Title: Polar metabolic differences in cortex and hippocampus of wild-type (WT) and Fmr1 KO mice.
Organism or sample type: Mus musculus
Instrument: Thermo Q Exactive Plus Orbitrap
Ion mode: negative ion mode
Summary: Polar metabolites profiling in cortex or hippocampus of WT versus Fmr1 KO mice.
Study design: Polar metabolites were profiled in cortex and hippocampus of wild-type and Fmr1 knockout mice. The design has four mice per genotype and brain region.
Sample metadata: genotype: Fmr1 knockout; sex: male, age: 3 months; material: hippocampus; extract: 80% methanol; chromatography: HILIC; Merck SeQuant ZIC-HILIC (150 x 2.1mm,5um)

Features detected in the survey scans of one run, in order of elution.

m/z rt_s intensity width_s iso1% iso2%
105.045 335 1.1e5 6 - -
305.029 335 1.1e5 32 - -
122.035 335 9.9e4 6 - -
150.066 335 9.4e4 6 - -
162.066 335 8.2e4 6 - -
147.067 335 7.6e4 6 - -
144.056 335 6.2e4 4 - -
306.058 335 6.1e4 7 - -
161.045 335 5.2e4 42 - -
93.008 335 5.2e4 7 - -
116.958 335 4.8e4 16 - -
187.061 335 4.7e4 10 - -
86.023 335 4.7e4 6 - -
125.034 335 3.9e4 11 - -
139.974 335 3.7e4 14 - -
184.062 335 3.6e4 6 - -
119.024 335 3.3e4 6 - -
213.089 335 3.2e4 7 - -
232.924 335 3.2e4 16 - -
113.034 335 3.1e4 74 - -
916.974 336 3.4e4 6 - -
199.133 336 3.2e4 17 - -
135.044 336 3.1e4 10 - -
738.271 338 3.3e4 14 - -
302.000 338 3.1e4 24 - -
916.473 341 4.0e4 27 - -
365.050 341 3.8e4 27 - -
145.051 342 2.8e5 7 - -
143.107 342 2.7e5 14 - -
148.051 342 1.6e5 7 - -
120.056 342 1.6e5 12 - -
131.035 342 1.5e5 12 - -
157.051 342 1.5e5 12 - -
105.045 342 1.4e5 12 - -
136.050 342 1.3e5 7 - -
122.035 342 1.2e5 6 - -
163.062 342 1.2e5 12 - -
134.035 342 1.1e5 12 - -
133.051 342 1.1e5 6 - -
124.050 342 1.0e5 6 - -
82.040 342 9.4e4 6 - -
186.078 342 8.9e4 12 - -
144.056 342 7.9e4 12 - -
149.046 342 7.8e4 23 - -
189.077 342 7.6e4 12 - -
107.024 342 7.0e4 10 - -
110.035 342 6.5e4 10 - -
177.077 342 6.4e4 10 - -
198.078 342 5.8e4 10 - -
146.035 342 4.9e4 10 - -
307.053 342 4.9e4 25 33 26
114.018 342 4.9e4 7 - -
125.034 342 4.8e4 7 - -
210.078 342 4.4e4 10 - -
95.024 342 4.2e4 6 - -
183.067 342 4.1e4 6 - -
135.035 342 3.9e4 12 - -
202.073 342 3.8e4 10 - -
173.046 342 3.8e4 10 - -
96.055 342 3.7e4 12 - -
134.071 342 3.6e4 6 - -
135.055 342 3.6e4 4 - -
96.008 342 3.5e4 46 - -
111.055 342 3.5e4 4 - -
203.093 342 3.2e4 6 - -
158.046 342 3.2e4 10 - -
116.024 342 3.2e4 9 - -
108.038 342 3.1e4 6 - -
119.060 342 3.0e4 12 - -
164.082 342 2.9e4 12 - -
120.019 342 2.9e4 9 - -
169.017 344 3.3e5 22 6 -
115.075 344 2.6e5 98 - -
267.062 344 1.3e5 19 - -
573.111 344 1.1e5 24 - -
847.200 344 5.9e4 22 - -
825.219 344 5.0e4 20 - -
135.025 344 5.0e4 9 - -
135.035 344 4.3e4 17 - -
239.087 344 3.2e4 14 - -
266.931 344 3.2e4 14 - -
153.991 344 3.1e4 49 - -
351.056 344 3.0e4 33 - -
322.114 344 1.0e5 32 - -
505.173 344 8.4e4 20 - -
579.119 345 5.6e4 33 - -
931.497 345 3.9e4 7 - -
308.081 345 3.6e4 32 - -
269.078 346 2.2e5 23 - -
146.965 346 1.1e5 20 - -
803.236 346 5.0e4 17 - -
176.056 346 4.7e4 20 - -
848.201 346 3.4e4 14 - -
478.161 347 1.0e5 28 - -
396.116 347 8.2e4 28 - -
357.089 347 7.1e4 39 14 -
574.113 347 3.1e4 26 - -
543.140 348 2.5e5 21 22 6
90.008 348 1.6e5 7 - -
542.144 348 6.5e4 20 - -
